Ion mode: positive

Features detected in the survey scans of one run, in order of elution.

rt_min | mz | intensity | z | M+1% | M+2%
17.16 | 572.520 | 7.5e1 | - | - | -
17.16 | 587.523 | 7.0e1 | - | - | -
17.16 | 556.587 | 6.9e1 | - | - | -
17.16 | 778.553 | 5.1e1 | - | - | -
17.17 | 700.668 | 1.1e2 | - | - | -
17.17 | 508.486 | 8.9e1 | - | - | -
17.17 | 401.935 | 3.9e1 | - | - | -
17.17 | 670.624 | 9.7e1 | - | - | -
17.17 | 566.899 | 9.3e1 | - | - | -
17.17 | 520.491 | 8.4e1 | - | - | -
17.17 | 561.514 | 8.3e1 | - | - | -
17.17 | 519.471 | 4.8e1 | - | - | -
17.17 | 673.899 | 3.2e1 | - | - | -
17.18 | 681.478 | 5.6e1 | - | - | -
17.18 | 470.485 | 3.1e1 | - | - | -
17.19 | 566.892 | 7.7e1 | - | - | -
17.19 | 705.711 | 7.3e1 | - | - | -
17.19 | 761.748 | 3.3e1 | - | - | -
17.19 | 440.429 | 2.1e1 | - | - | -
17.19 | 304.979 | 2.1e1 | - | - | -
17.20 | 656.615 | 1.1e2 | - | - | -
17.20 | 532.476 | 8.6e1 | - | - | -
17.20 | 401.945 | 3.4e1 | - | - | -
17.20 | 945.837 | 2.8e1 | - | - | -
17.20 | 149.939 | 2.6e1 | - | - | -
17.20 | 385.302 | 2.2e1 | - | - | -
17.21 | 546.517 | 1.1e2 | - | - | -
17.21 | 715.684 | 6.5e1 | - | - | -
17.21 | 146.985 | 4.7e1 | - | - | -
17.21 | 605.918 | 4.4e1 | - | - | -
17.21 | 490.437 | 3.7e1 | - | - | -
17.22 | 598.586 | 1.1e2 | - | - | -
17.22 | 684.644 | 9.7e1 | - | - | -
17.22 | 643.590 | 9.7e1 | - | - | -
17.22 | 525.511 | 6.9e1 | - | - | -
17.22 | 146.981 | 3.8e1 | - | - | -
17.22 | 569.477 | 2.6e1 | - | - | -
17.22 | 477.418 | 2.6e1 | - | - | -
17.22 | 614.565 | 1.2e2 | - | - | -
17.22 | 665.668 | 1.0e2 | - | - | -
17.22 | 512.517 | 9.0e1 | - | - | -
17.22 | 547.498 | 7.0e1 | - | - | -
17.22 | 544.490 | 5.5e1 | - | - | -
17.22 | 515.430 | 4.0e1 | - | - | -
17.22 | 1042.827 | 3.2e1 | - | - | -
17.23 | 645.619 | 1.1e2 | - | - | -
17.23 | 522.511 | 1.1e2 | - | - | -
17.23 | 686.664 | 1.1e2 | - | - | -
17.23 | 549.510 | 9.0e1 | - | - | -
17.23 | 627.588 | 8.7e1 | - | - | -
17.23 | 703.668 | 7.5e1 | - | - | -
17.24 | 563.537 | 1.1e2 | - | - | -
17.24 | 510.499 | 9.9e1 | 1 | 54 | -
17.24 | 544.482 | 6.0e1 | - | - | -
17.24 | 506.465 | 5.5e1 | - | - | -
17.24 | 673.885 | 3.5e1 | - | - | -
17.24 | 479.428 | 2.9e1 | - | - | -
17.25 | 702.683 | 1.2e2 | - | - | -
17.25 | 675.662 | 1.0e2 | - | - | -
17.25 | 629.574 | 9.2e1 | - | - | -
17.25 | 653.655 | 7.5e1 | - | - | -
17.25 | 613.551 | 7.2e1 | - | - | -
17.25 | 741.899 | 4.5e1 | - | - | -
17.25 | 768.738 | 4.0e1 | - | - | -
17.25 | 555.456 | 2.8e1 | - | - | -
17.25 | 242.931 | 1.8e1 | - | - | -
17.26 | 600.559 | 9.3e1 | - | - | -
17.26 | 634.887 | 8.5e1 | - | - | -
17.26 | 655.596 | 7.1e1 | - | - | -
17.27 | 645.607 | 1.2e2 | - | - | -
17.27 | 698.668 | 8.9e1 | - | - | -
17.27 | 441.314 | 5.3e1 | - | - | -
17.27 | 486.255 | 2.9e1 | - | - | -
17.27 | 102.092 | 2.5e1 | - | - | -
17.28 | 496.481 | 7.1e1 | - | - | -
17.28 | 545.474 | 6.2e1 | - | - | -
17.28 | 701.676 | 6.1e1 | - | - | -
17.28 | 560.523 | 1.1e2 | - | - | -
17.28 | 675.651 | 1.1e2 | - | - | -
17.28 | 265.968 | 1.0e2 | - | - | -
17.28 | 587.525 | 7.7e1 | - | - | -
17.28 | 712.676 | 7.0e1 | - | - | -
17.28 | 529.446 | 3.9e1 | - | - | -
17.29 | 443.342 | 1.0e2 | - | - | -
17.29 | 611.624 | 9.4e1 | - | - | -
17.29 | 693.684 | 8.2e1 | - | - | -
17.29 | 186.155 | 2.0e1 | - | - | -
17.30 | 614.570 | 1.1e2 | - | - | -
17.30 | 704.694 | 1.1e2 | - | - | -
17.30 | 584.592 | 9.0e1 | - | - | -
17.30 | 478.431 | 4.0e1 | - | - | -
17.31 | 677.663 | 1.1e2 | - | - | -
17.31 | 643.597 | 1.0e2 | - | - | -
17.31 | 670.632 | 1.0e2 | - | - | -
17.31 | 802.791 | 5.0e1 | - | - | -
17.32 | 615.570 | 8.2e1 | - | - | -
17.32 | 147.938 | 3.2e1 | - | - | -
17.32 | 542.460 | 2.9e1 | - | - | -
17.33 | 534.499 | 1.1e2 | - | - | -
17.33 | 553.556 | 9.9e1 | - | - | -
17.33 | 742.499 | 7.6e1 | - | - | -
17.33 | 480.461 | 7.0e1 | - | - | -
17.33 | 438.408 | 3.5e1 | - | - | -
17.33 | 467.438 | 3.3e1 | - | - | -
17.33 | 938.759 | 2.9e1 | - | - | -
17.33 | 581.582 | 1.2e2 | - | - | -
17.33 | 589.556 | 1.0e2 | - | - | -
17.33 | 561.520 | 8.3e1 | - | - | -
17.33 | 699.644 | 6.3e1 | - | - | -
17.33 | 742.730 | 5.0e1 | - | - | -
17.33 | 493.453 | 4.2e1 | - | - | -
17.33 | 605.901 | 4.0e1 | - | - | -
17.34 | 601.549 | 8.2e1 | - | - | -
17.34 | 641.576 | 6.8e1 | - | - | -
17.34 | 556.575 | 5.9e1 | - | - | -
17.34 | 401.942 | 4.7e1 | - | - | -
17.35 | 628.588 | 1.1e2 | - | - | -
17.35 | 657.608 | 9.6e1 | - | - | -
17.35 | 687.662 | 9.3e1 | - | - | -
17.35 | 740.708 | 5.6e1 | - | - | -
17.35 | 763.524 | 4.8e1 | - | - | -
17.35 | 974.845 | 3.4e1 | - | - | -
17.36 | 673.635 | 1.0e2 | - | - | -
17.36 | 567.570 | 1.0e2 | - | - | -
17.36 | 575.534 | 8.9e1 | - | - | -
17.36 | 506.472 | 7.9e1 | - | - | -
17.36 | 717.685 | 6.2e1 | - | - | -
17.36 | 355.293 | 4.5e1 | - | - | -
17.36 | 505.457 | 4.5e1 | - | - | -
17.37 | 698.673 | 9.1e1 | - | - | -
17.37 | 627.589 | 8.1e1 | - | - | -
17.37 | 702.873 | 7.9e1 | - | - | -
17.37 | 495.467 | 4.2e1 | - | - | -
17.37 | 796.766 | 3.5e1 | - | - | -
17.37 | 503.460 | 2.3e1 | - | - | -
17.37 | 909.800 | 1.8e1 | - | - | -
17.38 | 668.632 | 1.0e2 | - | - | -
17.38 | 700.672 | 1.0e2 | - | - | -
17.38 | 498.899 | 8.3e1 | - | - | -
17.38 | 542.560 | 7.4e1 | - | - | -
17.39 | 691.676 | 7.7e1 | - | - | -
17.39 | 558.493 | 6.4e1 | - | - | -
17.39 | 802.827 | 5.1e1 | - | - | -
17.39 | 739.700 | 3.8e1 | - | - | -
17.39 | 642.590 | 1.1e2 | - | - | -
17.39 | 520.493 | 9.1e1 | - | - | -
17.39 | 413.275 | 7.4e1 | - | - | -
17.39 | 511.508 | 6.1e1 | - | - | -
17.39 | 735.752 | 4.9e1 | - | - | -
17.39 | 745.733 | 4.0e1 | - | - | -
17.40 | 661.637 | 1.1e2 | - | - | -
17.40 | 612.610 | 1.1e2 | - | - | -
17.40 | 496.482 | 7.5e1 | - | - | -
17.40 | 605.915 | 3.9e1 | - | - | -
17.40 | 768.721 | 3.9e1 | - | - | -
17.41 | 583.604 | 8.7e1 | - | - | -
17.41 | 685.438 | 8.0e1 | - | - | -
17.41 | 496.492 | 7.5e1 | - | - | -
17.41 | 509.489 | 6.4e1 | - | - | -
17.41 | 782.741 | 2.8e1 | - | - | -
17.41 | 457.332 | 1.9e1 | - | - | -
17.42 | 362.934 | 1.1e2 | - | - | -
17.42 | 589.559 | 9.6e1 | - | - | -
17.42 | 684.651 | 9.1e1 | - | - | -
17.42 | 545.474 | 5.5e1 | - | - | -
17.43 | 631.592 | 1.1e2 | - | - | -
17.43 | 670.628 | 9.7e1 | - | - | -
17.43 | 712.662 | 6.3e1 | - | - | -
17.43 | 752.710 | 5.2e1 | - | - | -
17.43 | 599.515 | 4.5e1 | - | - | -
17.43 | 778.765 | 2.7e1 | - | - | -
17.43 | 326.886 | 2.3e1 | - | - | -
17.43 | 541.423 | 1.9e1 | - | - | -
17.44 | 679.683 | 1.1e2 | - | - | -
17.44 | 716.693 | 9.9e1 | - | - | -
17.44 | 598.606 | 9.0e1 | - | - | -
17.44 | 734.763 | 7.4e1 | - | - | -
17.44 | 708.518 | 3.3e1 | - | - | -
17.44 | 774.806 | 3.5e1 | - | - | -
17.44 | 764.515 | 3.4e1 | - | - | -
17.44 | 503.420 | 3.1e1 | - | - | -
17.45 | 654.633 | 1.1e2 | - | - | -
17.45 | 657.612 | 1.1e2 | - | - | -
17.45 | 115.088 | 9.1e1 | - | - | -
17.45 | 702.885 | 8.7e1 | - | - | -
17.45 | 573.505 | 7.7e1 | - | - | -
17.46 | 581.589 | 1.2e2 | - | - | -
17.46 | 565.551 | 1.2e2 | - | - | -
17.46 | 684.638 | 1.1e2 | - | - | -
17.46 | 706.711 | 1.0e2 | - | - | -
17.46 | 671.616 | 8.8e1 | - | - | -
17.46 | 513.531 | 4.2e1 | - | - | -
17.46 | 1042.819 | 4.1e1 | - | - | -
17.47 | 651.647 | 1.2e2 | - | - | -
17.47 | 689.681 | 9.7e1 | - | - | -
17.47 | 699.663 | 8.3e1 | - | - | -
17.47 | 703.693 | 8.0e1 | - | - | -
17.48 | 265.969 | 1.1e2 | - | - | -
17.48 | 642.594 | 1.0e2 | - | - | -
17.48 | 643.591 | 9.7e1 | - | - | -
